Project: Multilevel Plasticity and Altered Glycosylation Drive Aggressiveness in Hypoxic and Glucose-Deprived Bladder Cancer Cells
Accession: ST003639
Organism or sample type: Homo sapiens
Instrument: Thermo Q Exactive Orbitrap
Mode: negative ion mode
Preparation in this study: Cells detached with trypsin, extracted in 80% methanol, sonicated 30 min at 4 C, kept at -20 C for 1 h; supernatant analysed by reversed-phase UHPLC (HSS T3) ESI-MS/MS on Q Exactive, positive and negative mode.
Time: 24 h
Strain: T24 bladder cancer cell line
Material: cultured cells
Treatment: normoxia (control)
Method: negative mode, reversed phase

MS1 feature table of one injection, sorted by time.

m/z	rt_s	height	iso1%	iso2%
177.966	157	5.8e4	-	-
185.082	158	2.0e5	-	-
201.848	158	8.1e4	-	-
187.792	158	5.5e4	-	-
253.076	159	2.4e5	-	-
172.098	159	1.1e5	-	-
261.030	161	1.2e5	-	-
454.822	161	7.1e4	-	-
129.019	161	6.6e4	-	-
299.836	161	6.4e4	-	-
202.109	162	5.5e5	-	-
273.008	162	4.3e5	-	-
257.035	162	2.7e5	-	-
261.057	162	1.8e5	-	-
230.997	162	1.3e5	-	-
178.970	162	1.2e5	-	-
205.108	162	1.1e5	-	-
111.008	162	1.0e5	-	-
308.935	162	6.7e4	-	-
441.189	163	5.9e5	-	-
168.030	163	1.2e5	-	-
199.098	163	1.2e5	-	-
134.874	163	9.4e4	-	-
182.955	165	5.8e5	-	-
179.035	165	1.8e5	-	-
178.971	165	1.1e5	-	-
187.854	165	7.4e4	-	-
240.830	165	7.1e4	-	-
128.035	165	6.9e4	-	-
328.837	165	6.1e4	-	-
217.108	166	6.6e5	-	-
259.028	166	2.2e5	-	-
267.922	166	1.2e5	-	-
289.062	166	1.2e5	-	-
155.071	166	6.6e4	-	-
211.098	167	2.0e5	-	-
178.986	167	1.2e5	-	-
174.963	167	1.0e5	-	-
149.024	167	7.6e4	-	-
270.913	167	6.6e4	-	-
